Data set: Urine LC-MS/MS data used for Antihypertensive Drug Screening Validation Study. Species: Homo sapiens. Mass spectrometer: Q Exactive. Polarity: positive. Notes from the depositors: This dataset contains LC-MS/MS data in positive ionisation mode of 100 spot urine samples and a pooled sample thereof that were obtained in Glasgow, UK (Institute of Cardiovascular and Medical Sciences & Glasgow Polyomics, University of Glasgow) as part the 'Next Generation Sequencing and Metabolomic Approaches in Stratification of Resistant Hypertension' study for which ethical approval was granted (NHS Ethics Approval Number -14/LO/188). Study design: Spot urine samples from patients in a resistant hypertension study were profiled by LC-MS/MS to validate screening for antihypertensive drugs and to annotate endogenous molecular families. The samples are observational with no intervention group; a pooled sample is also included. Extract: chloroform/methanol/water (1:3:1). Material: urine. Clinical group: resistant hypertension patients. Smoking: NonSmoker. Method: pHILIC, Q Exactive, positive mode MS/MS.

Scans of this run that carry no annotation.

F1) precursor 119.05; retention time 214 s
65.039 : 425
74.067 : 53
91.054 : 999
119.050 : 422

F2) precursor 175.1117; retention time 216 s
65.039 : 89
91.054 : 448
105.070 : 93
117.946 : 22
119.050 : 999
131.086 : 124
175.111 : 270

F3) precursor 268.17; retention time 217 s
91.055 : 89
92.057 : 107
98.984 : 999
116.995 : 22
119.050 : 185
120.053 : 172

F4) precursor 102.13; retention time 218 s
57.045 : 24
58.066 : 168
61.040 : 193
74.097 : 204
102.128 : 999

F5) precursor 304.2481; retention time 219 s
53.002 : 42
55.054 : 77
69.070 : 768
111.116 : 999
199.169 : 120

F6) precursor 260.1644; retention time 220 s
94.065 : 531
95.050 : 26
95.950 : 24
111.044 : 999
111.081 : 32
113.060 : 142
139.077 : 34
141.054 : 71
146.060 : 41
186.091 : 71
204.103 : 58
260.163 : 120

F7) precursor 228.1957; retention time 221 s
55.054 : 522
67.055 : 906
69.070 : 289
79.054 : 134
81.070 : 638
83.086 : 237
93.070 : 82
95.086 : 999
97.101 : 183
109.101 : 407
119.085 : 76
133.100 : 73
175.147 : 492
193.158 : 269

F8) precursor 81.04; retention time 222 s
53.998 : 376
54.034 : 999
79.054 : 24

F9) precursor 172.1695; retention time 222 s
53.002 : 28
57.070 : 74
60.044 : 180
62.929 : 32
74.096 : 29
103.065 : 8
107.951 : 32
109.101 : 9
116.107 : 224
126.110 : 10
130.159 : 165
130.967 : 7
133.877 : 8
172.169 : 999

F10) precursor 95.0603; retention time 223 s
53.998 : 999
54.034 : 760
67.029 : 22
68.050 : 30
95.060 : 184

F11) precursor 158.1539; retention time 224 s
57.070 : 180
72.081 : 19
102.091 : 354
117.101 : 22
158.153 : 999

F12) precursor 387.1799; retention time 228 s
53.039 : 78
65.039 : 22
69.034 : 59
79.054 : 111
81.034 : 20
91.054 : 108
93.070 : 94
95.049 : 24
103.055 : 75
105.070 : 999
119.049 : 152
121.065 : 106

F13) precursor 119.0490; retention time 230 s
59.145 : 42
65.039 : 271
91.054 : 999
95.607 : 44
119.048 : 388

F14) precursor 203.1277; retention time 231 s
57.070 : 50
59.049 : 246
87.044 : 125
101.060 : 623
111.044 : 999
158.153 : 67
160.957 : 34
185.117 : 197

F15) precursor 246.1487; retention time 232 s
53.039 : 28
94.065 : 350
111.044 : 999
146.060 : 208
158.096 : 70
186.091 : 193
204.102 : 151
246.149 : 182

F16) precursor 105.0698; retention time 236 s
53.039 : 81
79.054 : 261
103.055 : 110
105.070 : 999

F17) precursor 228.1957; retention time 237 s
55.055 : 540
67.054 : 712
69.070 : 197
79.054 : 175
81.070 : 642
83.086 : 239
91.054 : 107
95.086 : 999
97.101 : 185
109.101 : 387
133.102 : 98
151.149 : 91
175.149 : 450
193.158 : 235

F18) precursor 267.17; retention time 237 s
65.039 : 47
67.054 : 20
69.033 : 42
91.054 : 190
93.070 : 48
98.984 : 999
116.995 : 27
119.050 : 415
121.065 : 48
137.059 : 20

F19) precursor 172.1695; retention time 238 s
53.003 : 11
57.070 : 94
60.044 : 201
74.096 : 34
116.107 : 218
130.159 : 152
139.010 : 8
172.169 : 999

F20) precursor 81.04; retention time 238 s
53.998 : 317
54.034 : 999

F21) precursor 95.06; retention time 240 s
53.998 : 999
54.034 : 634
67.029 : 27
68.050 : 32
95.060 : 181

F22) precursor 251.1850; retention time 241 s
53.003 : 39
56.986 : 24
57.034 : 64
59.049 : 999
67.054 : 37
78.997 : 22
91.054 : 117
91.072 : 26
117.091 : 137
119.049 : 147
173.907 : 28

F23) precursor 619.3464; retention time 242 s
148.073 : 117
202.085 : 565
315.170 : 999
327.166 : 411
410.432 : 36
504.426 : 31
545.805 : 29
555.349 : 29
619.347 : 39

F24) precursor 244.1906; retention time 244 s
55.055 : 218
57.070 : 52
67.054 : 120
69.070 : 169
79.054 : 77
81.070 : 187
83.086 : 209
93.070 : 73
95.086 : 54
107.086 : 77
163.149 : 176
180.175 : 177
181.159 : 73
226.181 : 999

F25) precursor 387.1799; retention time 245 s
53.039 : 79
65.039 : 27
69.034 : 52
79.055 : 109
91.054 : 113
93.070 : 99
95.049 : 26
103.055 : 78
105.070 : 999
119.050 : 149
121.065 : 113

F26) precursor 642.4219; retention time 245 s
55.055 : 46
83.085 : 38
106.065 : 27
110.096 : 35
120.080 : 212
121.089 : 181
134.096 : 34
136.112 : 20
138.091 : 86
162.092 : 25
180.102 : 999
305.187 : 90

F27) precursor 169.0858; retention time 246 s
69.034 : 448
79.054 : 74
81.070 : 180
85.064 : 187
99.080 : 60
109.065 : 528
111.044 : 932
121.965 : 214
123.081 : 470
123.964 : 140
127.075 : 731
151.075 : 263
158.153 : 204
169.085 : 999

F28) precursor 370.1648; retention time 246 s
58.066 : 25
68.997 : 43
100.112 : 45
103.055 : 42
129.070 : 24
131.049 : 38
137.022 : 207
147.080 : 112
179.033 : 999
193.135 : 23
199.075 : 48
207.029 : 63
267.063 : 355
325.104 : 240

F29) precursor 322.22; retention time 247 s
62.929 : 133
68.100 : 61
129.918 : 73
137.116 : 74
173.118 : 107
187.883 : 999
276.815 : 399
299.833 : 95

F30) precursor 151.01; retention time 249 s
64.927 : 501
89.060 : 282
109.063 : 70
127.996 : 999
151.011 : 145
